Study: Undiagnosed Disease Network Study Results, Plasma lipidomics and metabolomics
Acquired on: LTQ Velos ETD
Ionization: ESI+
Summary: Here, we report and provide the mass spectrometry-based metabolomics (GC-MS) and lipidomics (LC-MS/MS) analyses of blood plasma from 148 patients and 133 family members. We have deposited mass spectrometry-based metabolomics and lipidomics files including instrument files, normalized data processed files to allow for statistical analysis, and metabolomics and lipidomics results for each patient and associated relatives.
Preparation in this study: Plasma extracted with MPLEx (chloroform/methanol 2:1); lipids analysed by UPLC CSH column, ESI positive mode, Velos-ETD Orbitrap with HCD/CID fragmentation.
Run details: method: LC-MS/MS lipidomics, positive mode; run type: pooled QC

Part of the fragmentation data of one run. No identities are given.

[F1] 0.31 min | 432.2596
strong (above 50% of base peak)	415.3416; 416.2511
medium (10-50%)	387.3317; 389.3127; 398.1964
weak (below 10%)	303.2135; 313.3317; 345.2868; 373.2400; 397.2315

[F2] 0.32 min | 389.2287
strong (above 50% of base peak)	99.0437; 113.0591; 123.0802; 127.0757; 169.0603; 236.0941; 262.3240; 284.7324

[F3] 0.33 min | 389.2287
strong (above 50% of base peak)	371.3738; 372.2338
medium (10-50%)	353.2814; 354.2822; 370.6542
weak (below 10%)	273.2334; 291.0211; 329.2444; 343.2479; 345.3379

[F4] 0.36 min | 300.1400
strong (above 50% of base peak)	283.1467
medium (10-50%)	254.1573; 264.1944; 282.2615
weak (below 10%)	198.9731; 223.1469; 237.2478; 240.2730; 255.2972; 265.1633

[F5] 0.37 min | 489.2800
strong (above 50% of base peak)	471.1689; 472.2851; 480.8994
medium (10-50%)	359.1995; 369.2259; 391.1161; 401.2600; 429.1971; 443.3363; 454.2628

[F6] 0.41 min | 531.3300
strong (above 50% of base peak)	513.3017; 514.2702
medium (10-50%)	401.2760; 411.3615; 433.1699; 443.3312; 471.2543; 473.1976; 495.2867; 496.3193

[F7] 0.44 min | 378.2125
strong (above 50% of base peak)	157.1012; 360.2072; 361.1338
medium (10-50%)	97.0821; 99.0517; 111.0744; 113.1212; 115.0624; 141.1263; 343.1700

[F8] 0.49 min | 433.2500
strong (above 50% of base peak)	415.2193; 416.2790
medium (10-50%)	321.0887; 373.2931; 397.3386; 398.3559
weak (below 10%)	319.1967; 345.2945; 370.2927; 375.3038

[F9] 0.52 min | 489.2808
strong (above 50% of base peak)	471.2722; 472.2840; 480.9064
medium (10-50%)	369.1700; 401.2260; 412.1974; 429.3463; 443.1664; 454.3393; 470.4072

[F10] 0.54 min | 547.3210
strong (above 50% of base peak)	528.4973; 529.3717; 530.3058
medium (10-50%)	417.1798; 427.1632; 449.0509; 459.3137; 487.3189; 503.2198; 512.2092

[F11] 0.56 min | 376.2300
strong (above 50% of base peak)	157.0340; 341.0547; 359.1662
medium (10-50%)	97.0801; 99.0097; 358.0898
weak (below 10%)	109.0549; 112.9800; 169.1042; 299.2083

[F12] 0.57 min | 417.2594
strong (above 50% of base peak)	401.2950
medium (10-50%)	99.0256; 157.1371; 341.2505; 383.2485
weak (below 10%)	113.0833; 123.0445; 169.1259; 358.2570; 373.0575

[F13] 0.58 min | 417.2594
strong (above 50% of base peak)	399.2855; 400.2527
medium (10-50%)	123.0160; 297.2227; 329.2312; 357.1637; 371.2305; 381.3893; 382.2021
weak (below 10%)	319.1248

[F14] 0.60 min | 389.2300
strong (above 50% of base peak)	371.1727; 372.2503
medium (10-50%)	329.1331; 345.2711; 354.1316
weak (below 10%)	290.9199; 331.2395; 343.2416; 344.2484; 353.2290

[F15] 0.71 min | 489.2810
strong (above 50% of base peak)	471.3018; 472.2662; 480.9129
medium (10-50%)	284.9297; 401.2309; 429.3675; 431.1888; 445.2673; 453.1798; 454.2310

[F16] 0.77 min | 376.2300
strong (above 50% of base peak)	157.0649; 359.1612
medium (10-50%)	99.0413; 113.0585; 341.1460; 358.2249
weak (below 10%)	97.1120; 123.0657; 169.1037; 340.2307

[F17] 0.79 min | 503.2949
strong (above 50% of base peak)	264.2662; 485.2586; 486.3083
medium (10-50%)	280.3114; 373.2339; 383.3284; 405.1225; 443.2604; 445.2538; 468.2435

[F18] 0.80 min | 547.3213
strong (above 50% of base peak)	528.5286; 529.3643; 530.2762
medium (10-50%)	417.3040; 427.1737; 449.1385; 459.2273; 487.1670; 489.3099; 512.3139

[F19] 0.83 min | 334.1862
strong (above 50% of base peak)	316.9915
medium (10-50%)	99.1338; 101.1318; 113.0631; 114.9938; 149.1568; 157.1478; 169.1988; 171.0851; 299.2841

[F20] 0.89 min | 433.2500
strong (above 50% of base peak)	415.2585; 416.2505
medium (10-50%)	398.2440
weak (below 10%)	275.2003; 303.2007; 320.9877; 345.1523; 356.3135; 375.2215; 387.2750

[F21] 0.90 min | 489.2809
strong (above 50% of base peak)	471.3244; 472.2535
medium (10-50%)	359.3070; 401.1587; 431.3377; 445.2898; 453.3824; 454.3064; 470.3559; 480.9183

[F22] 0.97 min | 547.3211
strong (above 50% of base peak)	528.5692; 529.4066; 530.2837
medium (10-50%)	417.1909; 448.9321; 459.2889; 487.2318; 489.3085; 511.2756; 512.2094

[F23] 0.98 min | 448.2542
strong (above 50% of base peak)	431.2091
medium (10-50%)	97.0968; 99.0871; 115.0547; 123.0633; 169.0956; 318.1754; 371.2282; 413.2980; 430.3307

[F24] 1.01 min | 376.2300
strong (above 50% of base peak)	157.0583; 341.1022; 359.1896
medium (10-50%)	97.1226; 99.0419; 113.0775; 169.0707; 358.3654
weak (below 10%)	111.0846; 299.2065

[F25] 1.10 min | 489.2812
strong (above 50% of base peak)	471.2834; 472.2369; 480.8553
medium (10-50%)	359.1706; 401.2216; 429.1826; 431.3532; 443.4086; 453.1848; 454.2937

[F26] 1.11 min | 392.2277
strong (above 50% of base peak)	375.1458
medium (10-50%)	97.0530; 99.0329; 111.1097; 113.1301; 149.0004; 157.1495; 357.2439; 373.3136; 374.2474

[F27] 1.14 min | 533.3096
strong (above 50% of base peak)	515.3238; 516.2728; 524.7950
medium (10-50%)	403.2276; 435.0747; 473.2442; 475.1982; 498.2919; 514.5098; 522.0095

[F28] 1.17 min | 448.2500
strong (above 50% of base peak)	431.1813
medium (10-50%)	99.1146; 112.9897; 115.0331; 157.0354; 169.1205; 318.1703; 371.1029; 413.2474; 430.3732

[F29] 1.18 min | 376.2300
strong (above 50% of base peak)	359.2115
medium (10-50%)	97.1342; 99.0749; 157.0581; 341.2208; 358.3729
weak (below 10%)	113.1107; 125.1159; 169.1726; 299.1329

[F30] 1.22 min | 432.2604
strong (above 50% of base peak)	415.1977; 416.2283
medium (10-50%)	398.2326
weak (below 10%)	321.0059; 345.2759; 373.2217; 375.1837; 387.3059; 389.1470; 397.4460

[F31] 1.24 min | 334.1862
strong (above 50% of base peak)	317.1483
medium (10-50%)	97.1206; 99.0554; 113.0928; 115.0934; 157.0731; 169.1263; 171.1205; 298.9531; 316.3133

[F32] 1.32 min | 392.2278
strong (above 50% of base peak)	375.2057
medium (10-50%)	97.0886; 99.0330; 111.1355; 113.0359; 115.0808; 149.0460; 157.1385; 357.2690; 374.3248

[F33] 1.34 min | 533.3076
strong (above 50% of base peak)	515.3868; 516.3196
medium (10-50%)	403.1345; 445.3282; 471.4710; 473.2767; 475.0919; 498.3431; 514.6667; 524.9193

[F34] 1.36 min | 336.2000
strong (above 50% of base peak)	318.2740; 319.2467
medium (10-50%)	97.1182; 123.0627; 157.1596; 276.0461; 285.1258; 301.1192
weak (below 10%)	101.1129; 115.1352

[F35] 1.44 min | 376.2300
strong (above 50% of base peak)	157.0308; 359.2911
medium (10-50%)	99.0553; 113.0477; 341.2545
weak (below 10%)	115.1462; 123.1577; 141.0543; 169.1897; 299.2670

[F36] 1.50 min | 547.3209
strong (above 50% of base peak)	528.6957; 529.5261; 530.4171
medium (10-50%)	417.2845; 427.2839; 449.2718; 459.3910; 487.2622; 489.3576; 512.3711

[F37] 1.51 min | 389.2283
strong (above 50% of base peak)	115.0172; 123.0798; 127.0756; 137.0972; 170.0905; 184.1720; 206.9528; 368.7954; 370.2108; 371.2152

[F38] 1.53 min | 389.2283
strong (above 50% of base peak)	371.2527; 372.2471
medium (10-50%)	329.2333; 343.1065; 353.1874; 354.2120
weak (below 10%)	331.2605; 345.1630; 347.3170; 370.1986

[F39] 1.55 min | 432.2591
strong (above 50% of base peak)	415.1201; 416.2122
medium (10-50%)	123.0431; 373.2152; 375.1486; 387.2655; 397.2324; 398.2709
weak (below 10%)	319.0677; 345.3516

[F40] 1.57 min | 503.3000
strong (above 50% of base peak)	485.3575; 486.3414
medium (10-50%)	264.2536; 280.2597; 373.2845; 405.0998; 415.3042; 443.3586; 467.4525; 468.3300

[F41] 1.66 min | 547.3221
strong (above 50% of base peak)	528.6368; 529.4507
medium (10-50%)	417.3743; 449.2271; 459.4295; 487.2143; 489.4182; 511.3390; 512.2704; 530.3058

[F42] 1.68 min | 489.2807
strong (above 50% of base peak)	471.1758; 472.3703; 480.9012
medium (10-50%)	359.2386; 401.2934; 429.1689; 431.2911; 445.2613; 453.3009; 454.2411

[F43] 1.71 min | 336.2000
strong (above 50% of base peak)	318.1854; 319.2327
medium (10-50%)	99.0709; 101.1207; 111.1421; 123.0724; 276.1700; 278.1135; 300.2038; 301.0882

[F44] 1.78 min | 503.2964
strong (above 50% of base peak)	264.2615; 485.3199; 486.3421
medium (10-50%)	280.2955; 373.2151; 404.9327; 443.1739; 459.0454; 468.3014; 484.6654

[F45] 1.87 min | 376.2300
strong (above 50% of base peak)	157.0486; 359.1468
medium (10-50%)	97.0500; 99.0570; 113.0673; 299.1713; 341.1577; 358.4388
weak (below 10%)	123.1102; 169.0602

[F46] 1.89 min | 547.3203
strong (above 50% of base peak)	528.5692; 529.4708; 530.3743
medium (10-50%)	417.2285; 449.1036; 459.3489; 471.3751; 487.3064; 489.4376; 512.1944

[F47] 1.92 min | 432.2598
strong (above 50% of base peak)	415.2837; 416.2797
medium (10-50%)	320.9395; 373.1510; 398.3083
weak (below 10%)	275.1998; 303.2602; 313.0487; 397.3601; 414.2933

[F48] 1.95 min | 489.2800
strong (above 50% of base peak)	471.3469; 472.3799; 480.8390
medium (10-50%)	359.3231; 369.2305; 401.3502; 429.3621; 431.2700; 443.2281; 454.3550

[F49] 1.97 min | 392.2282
strong (above 50% of base peak)	375.1772
medium (10-50%)	99.0335; 101.1311; 113.0478; 115.0537; 149.1012; 157.1416; 341.2419; 357.1799; 374.2455

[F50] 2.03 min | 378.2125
strong (above 50% of base peak)	99.0114; 360.2804; 361.2126
medium (10-50%)	97.1052; 113.1372; 115.0627; 141.1127; 157.0644; 248.2381; 343.1357

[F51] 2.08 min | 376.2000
strong (above 50% of base peak)	156.9688; 359.1871
medium (10-50%)	97.0731; 99.0336; 341.2572; 358.3878
weak (below 10%)	113.0533; 299.1659; 313.0079; 357.3104

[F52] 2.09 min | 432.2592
strong (above 50% of base peak)	415.2272; 416.2374
medium (10-50%)	320.8992; 373.1409; 398.3047
weak (below 10%)	319.2294; 345.3361; 375.3690; 382.2904; 397.4098

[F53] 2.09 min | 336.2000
strong (above 50% of base peak)	97.0648; 115.0756; 123.0806; 131.0709; 318.1788; 318.2108
medium (10-50%)	124.9284; 162.1274; 236.1445; 283.3356

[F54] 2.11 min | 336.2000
strong (above 50% of base peak)	318.2935; 319.1808
medium (10-50%)	97.0156; 101.1119; 112.9758; 115.1015; 206.2140; 276.2017; 300.2012; 301.1840

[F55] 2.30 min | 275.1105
strong (above 50% of base peak)	242.9731; 257.0575; 258.0971
medium (10-50%)	215.1323; 217.2179; 229.0954; 239.2286; 240.0894
weak (below 10%)	199.1936; 233.1016

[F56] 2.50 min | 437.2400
strong (above 50% of base peak)	428.4805
medium (10-50%)	419.3859
weak (below 10%)	177.1449; 221.1603; 243.2740; 273.7145; 295.7320; 307.2428; 349.3162; 391.3264

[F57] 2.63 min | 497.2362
strong (above 50% of base peak)	253.1997; 367.2469; 415.0455; 437.2904; 479.4271; 488.1102
medium (10-50%)	309.1437; 383.3727; 409.2265; 423.2964

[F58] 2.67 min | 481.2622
strong (above 50% of base peak)	351.1797; 399.0604; 421.2150; 449.3084; 463.3447; 472.4909
medium (10-50%)	237.1570; 295.1548; 393.3655; 462.3039

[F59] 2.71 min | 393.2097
strong (above 50% of base peak)	384.4305
medium (10-50%)	333.1303; 361.2705; 375.1967
weak (below 10%)	223.1869; 291.2368; 305.1944; 311.1144; 321.2214; 335.2568

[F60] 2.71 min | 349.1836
strong (above 50% of base peak)	331.3098
medium (10-50%)	123.1265; 247.1778; 249.1633; 261.1111; 267.1656; 289.0961; 291.2562; 317.2798; 332.3115
